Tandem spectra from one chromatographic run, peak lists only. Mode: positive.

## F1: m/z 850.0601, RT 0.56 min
164.9242 11
209.9588 11
250.9096 9
272.0580 10
276.9805 9
319.9095 11
320.9137 9
359.9443 9
386.9951 9
413.0149 9
420.9741 13
462.0076 10
464.1816 11
470.0009 9
487.7069 11
520.4156 9
543.9437 12
553.7084 10
558.3789 8
563.9376 9
566.9551 9
597.0127 10
675.9828 19
689.2069 9
807.3259 9
807.9973 100
809.0098 14
810.0114 13

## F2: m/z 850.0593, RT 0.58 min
101.9893 13
175.9869 20
203.0605 13
212.9257 14
227.9225 14
245.9481 16
256.9623 18
268.9348 14
275.0447 15
297.9970 15
317.9529 15
319.9560 17
320.9634 12
346.2720 15
355.0977 17
359.9546 21
366.1434 12
395.1198 13
403.9495 15
404.9318 16
432.9344 14
675.9827 29
688.9509 13
690.2113 13
694.0076 17
745.9718 16
807.9989 100
808.9896 19

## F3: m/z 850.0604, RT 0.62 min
59.8928 10
175.9855 11
226.9650 8
237.0878 9
259.9480 10
261.9654 16
286.9476 10
287.0891 9
325.1521 8
431.9301 10
451.9392 8
452.9774 12
466.9403 9
510.5771 9
525.5405 11
556.0455 8
580.9656 10
591.8923 8
592.0278 11
607.4705 8
656.0303 8
656.9742 12
675.9862 17
676.0815 9
690.1929 13
808.0025 100
809.0079 45
811.1439 9

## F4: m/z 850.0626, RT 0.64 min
118.0134 9
155.9876 7
175.9877 9
175.9972 7
187.9372 8
195.0561 7
210.9539 9
227.9303 9
230.9338 8
236.9622 12
244.9259 7
245.9425 7
257.9703 7
279.0428 8
339.9507 7
359.9325 9
384.0275 8
429.9478 7
440.7406 8
481.5079 9
563.9929 14
675.9781 16
689.1916 7
695.9885 16
807.9998 100
808.1459 11
809.0079 9
810.0059 10

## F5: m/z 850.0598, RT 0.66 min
63.9563 9
153.0066 9
175.9895 13
178.0546 9
227.9217 14
236.9577 10
250.9127 9
258.0375 9
299.9338 11
319.9404 14
320.9168 9
348.9473 9
376.1149 11
411.0852 9
436.8874 10
451.9661 9
501.0020 9
502.1377 9
523.9509 10
543.9515 14
563.9645 10
636.0103 9
675.9752 15
689.2100 10
695.9886 13
808.0043 100
808.9884 17
810.0130 10

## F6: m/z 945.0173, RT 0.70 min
174.0519 48
199.0956 81
237.0625 53
325.0800 47
369.1004 55
432.8523 56
446.1427 59
452.9182 52
471.9860 56
483.0627 71
494.3740 49
500.9753 79
507.1813 69
514.0430 53
528.1653 56
539.0476 51
548.9035 53
549.0479 48
589.1669 53
611.0391 56
618.9345 51
641.3123 51
680.0378 58
701.1500 47
705.0309 55
763.9970 64
926.3507 48
940.9766 100

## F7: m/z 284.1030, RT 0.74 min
57.0704 6
102.0977 6
105.0137 7
107.0347 7
107.0862 4
110.0349 15
110.0533 4
115.0466 5
115.0542 4
119.0418 5
121.0792 5
125.0811 4
134.0435 5
135.0304 67
136.0201 4
150.0769 6
152.0570 100
153.0447 5
167.0712 6
171.1363 5
173.8657 4
178.0732 4
189.1332 4
204.1272 5
209.1555 4
210.0653 4
229.1573 5
265.0774 4

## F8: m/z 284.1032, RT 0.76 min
59.8882 4
66.0939 4
78.0290 4
95.0618 4
109.0572 4
110.0364 20
110.9753 4
111.0387 5
111.0801 4
120.0812 3
126.0616 3
129.0193 4
131.0853 4
132.9292 5
134.0434 6
135.0299 60
136.0316 7
137.0416 4
146.0740 4
152.0570 100
153.0433 11
154.0465 6
168.0649 4
170.0507 4
182.0733 4
197.1335 7
216.0067 4
235.9471 4

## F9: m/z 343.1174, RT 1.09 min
105.0338 11
118.9137 7
124.0024 10
125.0588 9
137.0066 8
157.0846 14
163.0737 15
164.0849 8
179.0696 11
180.0769 6
181.0860 8
183.0993 100
183.1252 25
185.0800 11
192.0734 8
199.0954 6
207.0605 8
211.1011 7
221.0214 9
235.9896 8
236.1026 7
237.1458 7
257.0415 7
257.0702 6
271.8937 7
295.0617 7
295.1881 7
328.1097 7

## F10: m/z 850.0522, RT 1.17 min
95.9928 10
173.9901 10
185.9523 11
197.9803 10
198.9496 10
235.9805 11
236.9517 12
262.8963 11
275.9453 10
276.9604 11
289.0128 11
315.1008 10
324.9297 10
330.9870 10
403.9554 10
404.1392 10
447.8535 11
521.1820 10
524.0370 12
527.1645 11
563.9747 12
635.9397 11
675.9727 12
689.2316 13
694.0536 12
807.9999 100
808.4046 11
809.0015 17

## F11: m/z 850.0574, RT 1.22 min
155.0004 10
155.9849 10
173.9995 10
175.9854 15
194.9781 10
209.9527 11
212.2033 12
212.9107 10
216.0093 12
257.0414 10
299.9253 10
359.9584 11
391.9314 12
436.9366 10
477.9792 13
500.9034 10
518.6017 10
542.5847 11
563.0397 11
563.9559 15
588.9344 10
635.9572 10
655.9748 13
675.9781 17
678.0011 11
807.9963 100
808.9975 17
809.0714 10

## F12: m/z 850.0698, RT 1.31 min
161.0322 9
182.9840 9
186.0282 11
227.9216 10
232.0047 10
245.9385 11
272.9211 9
285.2455 9
295.9438 10
297.9416 9
333.0161 10
340.9265 11
370.9683 9
421.9902 10
436.9452 11
451.9490 20
502.1818 9
513.0692 10
523.9349 10
563.9576 14
583.6766 14
583.9539 11
604.1174 9
655.9818 10
675.9716 17
754.7080 12
807.9972 100
809.0085 9

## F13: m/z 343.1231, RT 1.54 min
84.8890 9
105.0299 11
108.0183 10
121.0550 9
124.9654 8
129.0192 8
132.9566 7
139.0063 6
157.0847 9
157.9232 8
159.8936 11
159.9590 7
169.0717 8
175.0607 12
177.1217 7
181.0469 10
181.0833 8
183.1005 100
184.0992 10
184.8961 11
191.0056 8
199.0618 8
213.0211 8
239.0513 7
296.0429 8
299.0719 11
314.0391 7
341.1836 10

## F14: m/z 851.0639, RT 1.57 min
156.1167 7
183.0943 8
225.1053 8
261.0713 7
263.0673 11
356.0948 7
427.0587 7
461.0076 7
477.1062 10
491.0059 8
502.1419 10
505.1722 7
506.9527 7
509.9930 9
512.9929 7
572.4220 8
633.0095 8
650.5560 7
655.9996 7
675.6884 7
689.3676 7
702.5089 8
751.1341 7
790.6755 7
807.9976 100
809.0001 44
811.0078 9
851.0587 10

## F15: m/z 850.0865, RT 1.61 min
98.1027 11
104.0338 11
125.9947 13
173.0198 12
175.9896 23
245.9342 15
248.9086 18
254.9641 11
256.9653 12
283.9676 14
284.1184 13
297.9007 11
299.9235 14
319.9377 29
320.9133 11
328.2939 13
360.9523 11
408.9149 11
516.5983 14
523.9507 11
543.9584 19
575.3904 12
583.9951 15
656.0816 13
675.9846 20
807.9979 100
808.9982 18
810.0086 15

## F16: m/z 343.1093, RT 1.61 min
100.0087 10
105.0321 7
108.9941 8
123.0103 7
124.9967 6
132.0891 7
139.0417 8
140.0421 7
153.0524 9
155.8312 7
157.0874 7
165.0934 8
167.0052 7
173.0434 6
181.0735 6
181.0953 6
183.0985 100
184.1077 7
185.1046 6
211.1505 5
221.0069 6
223.7975 7
224.1011 10
228.1170 7
252.1143 6
256.1881 7
284.1490 7
341.1619 6

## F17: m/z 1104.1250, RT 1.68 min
52.9124 13
106.1375 12
161.0222 10
181.0841 9
183.1003 100
184.0981 24
185.1018 12
185.1965 11
267.1567 12
289.0974 11
369.1207 11
374.2119 13
383.0848 17
397.8396 12
475.0928 11
482.9357 13
516.9279 10
618.0737 9
664.5433 13
688.9707 11
838.8914 16
884.0585 12
908.8629 11
929.8580 11
943.9714 12
947.9615 11
963.6636 10
1009.9570 10

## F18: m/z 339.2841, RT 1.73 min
93.9964 12
132.0958 9
142.0877 10
149.0087 11
165.0927 11
171.0868 10
178.8009 10
179.0705 13
180.0956 12
181.0876 23
182.0759 10
183.0999 100
184.1021 9
188.9691 11
198.9861 10
205.0829 9
206.0425 11
206.0998 22
207.0955 21
214.0411 11
221.0835 11
226.1178 12
257.0576 10
275.0838 9
278.0702 10
283.2506 10
297.0224 9
337.1026 22

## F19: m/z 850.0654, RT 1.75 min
104.0337 8
155.9776 9
166.0497 8
175.9872 18
183.0997 8
227.0278 8
228.9495 10
234.9552 7
235.0710 7
235.9622 9
245.9353 12
299.9272 13
320.9202 8
344.9406 8
369.1169 8
409.0393 8
428.8733 7
431.9465 15
451.9535 10
453.9935 8
481.0452 8
483.0012 8
607.0537 8
676.0012 12
693.9926 8
807.9975 100
808.9993 25
809.9894 9

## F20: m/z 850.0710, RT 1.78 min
113.8744 5
225.1201 6
277.0729 6
283.1736 7
291.0719 6
298.0548 7
299.0926 6
392.1207 6
402.0232 6
427.0668 6
462.0114 5
465.9222 6
481.0801 7
505.9993 6
563.0165 8
565.9789 6
597.1578 6
616.4530 6
675.9881 9
688.9601 5
695.9828 5
727.8380 5
735.5571 6
783.9460 6
806.9012 7
808.0012 100
809.0165 14
810.0045 7

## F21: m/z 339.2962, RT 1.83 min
88.9678 12
137.0579 21
160.0873 16
162.0838 16
164.0544 11
169.0252 11
173.0537 13
177.9802 14
180.0957 11
181.0834 21
181.1085 12
183.0593 12
183.0992 100
184.0967 12
186.0798 15
206.1004 13
214.9352 15
223.0937 13
225.0784 15
225.1202 12
227.1716 13
233.0843 14
257.0352 12
263.1382 11
268.0969 12
299.1614 13
337.0309 13
337.1049 20

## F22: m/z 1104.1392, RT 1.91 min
76.9680 9
84.0282 14
183.0984 100
183.1400 9
184.1082 24
185.1072 9
235.0648 10
267.0786 11
299.1509 11
304.0897 9
369.1205 8
392.9913 9
414.2681 9
417.7401 8
425.0635 8
427.8766 8
473.1873 10
489.1918 14
532.0886 9
576.8741 8
586.9094 8
592.1483 10
676.9447 10
695.5682 7
706.9641 12
876.6942 10
943.9839 11
951.9327 9

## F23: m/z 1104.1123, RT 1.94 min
130.1307 9
181.0811 35
183.0997 100
185.1017 9
212.9921 11
217.0423 10
235.0588 9
240.9120 11
271.0713 9
490.0983 8
509.0142 12
527.1689 12
559.2196 8
629.7712 10
653.9534 12
665.2045 12
672.0332 10
703.9852 12
708.9907 13
740.4677 10
742.0432 9
760.9048 9
858.9499 14
889.4707 8
909.0124 9
942.0985 9
943.9821 9
977.9639 10

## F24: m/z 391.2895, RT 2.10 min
103.0381 13
111.1156 16
122.0284 11
123.0410 12
124.0533 13
147.0416 11
149.0225 100
150.0215 12
168.9631 13
181.0816 14
183.1005 22
186.9814 11
191.0687 13
196.0932 12
215.0722 11
221.9269 12
223.1254 11
233.0739 19
233.1388 11
242.0863 15
245.0720 12
276.2426 11
300.0700 13
303.0363 11
309.1492 12
329.1773 11
341.1544 12
351.2179 11

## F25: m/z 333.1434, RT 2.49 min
94.0419 30
106.0383 23
114.0611 15
122.0366 25
123.0435 16
124.0510 27
134.1031 14
137.0591 49
138.0372 15
139.8210 15
151.0521 13
157.0870 14
158.0681 16
159.0396 13
161.0472 16
167.0700 100
168.0520 15
168.9784 14
171.0970 17
183.0779 27
204.0842 13
212.0873 15
222.0630 13
227.0784 13
229.0846 15
255.0652 13
256.0666 15
257.0827 14

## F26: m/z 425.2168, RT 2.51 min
121.8395 4
123.0424 5
139.0381 8
147.0433 4
172.0479 4
184.0707 6
201.1320 4
207.0668 4
207.0969 5
221.0774 4
222.1491 5
223.0954 100
223.8358 4
224.0978 14
225.0732 5
225.1090 79
226.1110 14
227.0908 6
227.1176 10
235.1013 5
237.1089 5
244.1140 4
265.1418 8
274.1213 5
291.0903 11
338.0793 4
375.1585 4
423.1345 4

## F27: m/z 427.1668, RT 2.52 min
111.0799 16
119.0655 15
121.0112 15
131.0566 15
141.0394 16
152.0573 16
155.0227 16
170.0556 19
173.0143 15
181.0481 14
195.1086 21
201.9395 18
207.1007 15
209.0776 15
219.0714 15
221.0648 15
223.0935 56
224.0964 31
225.1084 100
226.1094 21
227.0875 15
227.1235 16
241.1031 15
242.1419 14
261.1117 19
265.1023 28
271.1006 17
297.1113 15

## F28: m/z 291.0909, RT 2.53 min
53.9999 11
100.0881 12
104.0336 15
106.0719 14
109.0315 10
110.0636 10
111.0440 21
112.0494 10
115.0540 24
116.0553 11
123.0435 100
128.0610 10
128.1150 10
137.0159 10
138.0303 10
139.0385 39
139.0766 12
140.0422 11
143.0503 11
147.0448 25
157.0797 10
159.0450 14
179.0690 11
191.0028 11
201.0390 12
221.0479 11
244.0706 12
289.1208 14

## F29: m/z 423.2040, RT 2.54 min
45.9886 12
88.0585 13
123.0461 36
130.0853 13
130.1397 13
138.0630 13
139.0394 71
142.0663 14
147.0455 15
161.0611 39
162.0356 14
174.1357 12
184.0993 12
195.0309 12
207.0660 41
213.0541 13
223.0938 100
224.0935 15
225.1092 54
226.1159 12
237.1185 13
245.0751 12
249.0818 14
256.0986 15
265.0447 14
265.1321 12
291.0900 28
421.1693 14

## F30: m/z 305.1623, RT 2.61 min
62.0401 11
94.0418 56
105.0317 13
119.0481 14
121.0615 12
122.0364 79
123.0395 16
135.0434 12
136.9250 10
137.0601 100
146.9788 10
147.0825 10
152.0618 53
153.0457 11
153.0699 25
153.0893 23
160.9892 10
169.0665 25
170.0790 12
181.0640 38
183.0755 13
187.0683 12
197.0594 23
198.0711 16
199.0756 12
213.0834 22
254.1006 10
255.0716 10

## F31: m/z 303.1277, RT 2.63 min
91.9885 6
94.0416 23
104.0883 5
107.0476 6
122.0370 79
123.0402 6
124.0133 5
137.0601 100
138.0623 13
152.0622 21
153.0702 16
154.0750 5
159.0922 5
165.0680 6
169.0644 10
181.0638 21
182.0675 12
183.0790 8
185.0611 7
197.0604 9
198.0681 6
209.0574 7
212.0525 5
213.0847 6
225.0907 5
238.0558 6
241.0866 6
255.0735 5

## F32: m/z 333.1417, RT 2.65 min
45.9468 6
94.0388 9
106.0383 10
122.0365 33
123.0444 20
137.0600 32
138.0641 11
139.0649 7
151.0430 8
151.1254 7
152.0423 9
155.0891 14
157.0671 8
165.0670 9
166.0765 10
167.0707 100
168.0538 12
168.0700 12
169.0623 11
170.0710 8
181.0660 12
183.0812 11
184.0747 10
203.0684 7
211.0736 17
243.0988 8
245.0841 7
255.0969 6

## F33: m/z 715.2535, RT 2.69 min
123.0445 5
123.0916 4
137.0609 6
153.0595 4
160.0745 4
167.0721 7
170.0620 4
185.0387 4
185.0836 14
186.0883 4
212.1568 4
268.0737 4
277.1387 4
278.0731 4
365.1309 7
368.1746 5
369.1152 100
369.1926 6
370.1185 33
370.2269 5
371.1148 6
373.1282 5
385.0758 4
387.1250 5
430.1292 4
501.1572 4
502.1634 4
503.1669 4

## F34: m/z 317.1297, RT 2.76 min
107.0480 21
123.0445 21
133.0294 34
136.0527 22
139.0371 20
139.0762 25
150.0323 18
151.0377 36
152.0476 55
153.0542 23
154.0621 19
163.0390 40
165.0748 25
166.0620 35
167.0318 27
167.0693 34
178.0642 42
179.0330 52
181.0853 21
182.0593 100
183.0621 28
189.0550 26
192.0759 23
194.0564 97
197.0782 33
198.0865 18
205.0493 20
209.0804 25

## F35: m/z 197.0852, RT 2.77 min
47.0261 11
93.0329 13
95.0481 11
97.0230 12
103.0522 11
107.0120 14
108.0197 60
109.0209 18
109.0666 13
122.0350 12
123.0421 13
125.0198 22
125.0543 11
134.0381 13
136.0260 11
137.0461 11
140.0466 21
141.0583 12
147.0476 15
147.0657 13
149.0549 11
151.0393 100
152.0454 23
153.0778 14
167.0376 19
167.0736 12
181.0452 11
194.0628 11

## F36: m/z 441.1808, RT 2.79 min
74.9678 15
94.0677 16
126.0280 21
137.0648 15
139.0790 17
142.0473 19
144.9559 16
153.1123 15
155.0847 16
165.0568 18
211.0971 19
212.0209 15
219.0155 18
219.0626 31
241.1416 100
242.1402 35
251.1266 50
251.1644 16
251.1865 15
252.1302 33
264.2004 18
265.1030 26
267.1157 20
267.1580 25
303.1575 16
336.0859 15
353.0315 15
371.0639 16

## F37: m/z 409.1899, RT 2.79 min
89.9477 39
106.0268 63
108.0554 33
119.0517 45
124.0375 82
147.0585 37
149.0600 39
152.0535 33
153.1369 66
153.1664 33
181.0495 36
184.0912 38
190.0695 34
197.0203 33
201.0070 33
201.0390 36
209.0788 100
223.0839 38
227.0825 34
237.1243 39
240.1502 38
241.1386 43
258.1202 36
266.1207 36
273.1083 34
316.1216 36
317.1089 36
391.2026 49

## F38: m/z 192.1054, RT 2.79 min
76.1102 7
88.0249 7
97.9903 7
104.9056 7
105.0716 8
107.0742 14
108.0513 7
108.0802 8
111.0464 9
115.0531 7
119.0488 7
121.0681 7
123.0785 10
140.0328 7
144.0810 7
148.0803 7
149.0596 11
149.0823 11
150.0591 8
150.9667 7
151.0058 7
151.9234 7
162.0989 9
173.1430 7
179.0403 7
181.0740 12
189.1330 7
192.1015 100

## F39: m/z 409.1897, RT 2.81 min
111.0170 51
111.0421 74
120.9630 58
124.0401 100
124.9986 50
128.0721 55
147.0422 57
165.0546 52
181.0440 55
183.0241 51
183.0752 51
184.0765 67
184.0964 54
206.0606 49
206.0892 55
209.0830 87
210.0822 63
237.1119 83
240.0853 56
241.1389 91
242.1109 52
265.0899 49
268.0840 82
269.1493 49
319.1517 58
350.7706 61
372.1408 50
378.1726 57

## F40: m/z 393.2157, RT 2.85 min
95.8602 35
114.8739 48
117.0668 34
125.0231 36
140.0492 60
141.0521 34
149.0235 40
151.0412 100
157.0522 49
160.0586 38
161.0631 56
181.0477 40
182.9273 36
188.0842 34
192.0430 36
192.0786 34
198.0648 36
201.0869 40
203.1025 34
215.0166 34
216.0932 34
217.1008 34
219.0743 34
235.1043 34
241.0322 36
300.1077 42
319.0558 39
353.1621 36

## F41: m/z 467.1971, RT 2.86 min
95.0830 11
140.0437 14
144.0857 12
179.0721 11
181.0519 15
193.0640 12
197.0761 16
209.0764 24
209.1106 16
216.1232 11
223.0807 14
227.0575 11
232.1469 11
249.0478 12
251.1253 18
253.1074 11
255.1161 11
265.1430 14
267.1585 19
269.1387 22
281.1384 48
282.2739 11
283.1509 100
297.0941 17
308.2895 15
362.1427 11
364.1284 11
449.1772 15

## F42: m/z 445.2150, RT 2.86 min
105.0726 13
111.0438 13
117.0710 11
119.0867 10
123.0815 11
131.0849 14
145.0656 11
145.1019 15
147.0804 18
158.0709 14
159.0799 26
159.1172 18
161.0963 17
172.0867 13
173.1311 11
175.0761 21
187.1121 10
188.1169 15
189.0870 17
193.0866 42
199.1120 21
201.1283 14
211.1112 11
217.1214 12
229.1227 14
247.1332 23
248.1354 13
265.1437 100

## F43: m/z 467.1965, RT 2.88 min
105.8691 17
124.0390 18
133.0321 19
137.1019 20
149.0609 33
163.0788 28
166.0699 22
167.0718 24
175.1157 19
181.0542 40
185.0987 19
200.9458 19
208.0263 19
209.0793 35
223.0984 18
239.1201 21
240.1283 21
268.1160 24
279.1190 49
281.1357 50
283.1129 31
283.1515 100
284.1574 39
323.1250 18
338.0132 19
376.1449 18
438.1522 21
449.1679 39

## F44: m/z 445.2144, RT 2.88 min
97.0271 21
105.0689 24
111.0460 21
119.0872 28
131.0842 23
143.0842 19
145.0655 22
145.1012 34
147.0812 45
157.0991 18
158.0729 21
159.0792 35
159.1184 36
171.0816 20
172.0898 22
173.1334 25
175.0760 54
187.1096 27
189.0891 20
193.0872 45
199.1107 30
201.1256 20
211.1127 27
217.1213 29
229.1241 18
247.1319 44
265.1447 100
266.1445 29

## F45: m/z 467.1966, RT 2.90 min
91.0676 16
95.0500 16
97.0280 16
126.0948 16
133.0619 16
140.0496 17
153.1269 20
155.0706 28
167.0695 49
180.0580 18
180.0766 17
181.0499 21
186.9023 17
193.0406 17
195.1529 16
209.0790 28
222.8816 16
263.1313 18
265.1434 16
276.1068 16
279.1191 24
281.1351 39
283.1513 100
284.1611 21
285.1846 18
308.1042 29
449.2174 17
465.2113 22

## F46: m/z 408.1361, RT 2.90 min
106.0284 50
109.0270 33
124.0383 100
125.0398 13
137.0227 14
147.0487 14
149.0861 14
150.0849 13
151.0423 13
181.0520 20
184.0775 13
190.1268 13
200.0363 14
209.0889 14
225.1144 20
234.1203 14
234.1599 16
235.0950 14
239.1236 13
244.1480 13
248.1421 14
249.0884 14
250.0668 17
265.1422 13
267.1218 18
267.1465 14
268.0768 24
276.1330 16

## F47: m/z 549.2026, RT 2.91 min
124.1042 43
132.0682 41
139.0389 59
174.0568 41
184.0694 53
189.0516 100
190.0550 76
192.0318 41
197.1442 41
234.1100 50
255.1191 41
266.1139 41
267.1225 42
267.1530 50
279.1135 65
281.1341 74
283.1263 60
283.1577 44
295.0887 77
296.1623 63
303.1537 41
307.1501 64
352.1119 52
365.1319 47
367.1784 54
387.1415 75
388.1410 71
547.1910 42

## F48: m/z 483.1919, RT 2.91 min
112.0481 29
125.0030 47
133.0229 31
137.0250 29
137.0584 74
151.0633 31
167.0717 28
177.0542 29
183.0805 28
189.0781 32
194.0719 28
207.0734 27
213.2008 29
216.1494 28
219.0345 27
223.0906 36
237.0908 45
247.1307 28
252.0695 37
266.0834 27
267.1237 50
281.1410 73
283.1495 63
285.1140 45
297.1147 46
328.1597 27
343.1326 28
481.2661 100

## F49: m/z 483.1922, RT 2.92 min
105.0705 35
107.0493 22
122.0378 34
123.0623 21
131.0531 21
137.0591 63
152.0632 21
166.0673 21
167.0732 27
182.0836 26
194.0693 36
197.0577 22
221.0580 35
223.0672 27
225.0889 29
237.1039 29
243.0461 30
253.0848 30
265.0852 40
267.1548 47
281.1400 37
283.1063 26
283.1468 41
284.1528 27
296.1520 26
352.1722 25
402.2379 22
481.2614 100

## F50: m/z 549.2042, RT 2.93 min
107.0468 46
120.0831 47
135.0812 50
181.0520 53
191.0548 78
201.0247 63
221.0909 56
228.1044 47
251.1068 56
254.1576 48
256.1047 53
265.1032 49
267.1561 58
270.1517 45
272.1248 47
277.1008 51
281.1319 58
282.7684 44
283.1506 91
290.1121 47
293.1338 83
293.1787 46
305.1569 67
307.1139 100
307.1730 56
322.1374 44
387.1363 72
483.1503 58

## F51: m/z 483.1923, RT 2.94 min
107.0530 7
137.0591 10
141.0723 5
165.0694 10
185.0555 7
192.0704 5
193.0417 5
193.0663 5
194.0717 9
209.0754 7
222.0693 10
223.0881 10
239.1274 6
249.1135 5
265.0835 10
267.1567 5
281.1386 9
283.1506 15
285.1063 6
295.1131 7
297.1253 7
297.1700 9
299.1497 13
315.1189 6
335.0989 6
366.1840 5
481.2649 10
483.1853 100

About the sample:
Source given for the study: LapTop
MS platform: maXis
Study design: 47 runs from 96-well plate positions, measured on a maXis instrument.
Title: LapTop v2
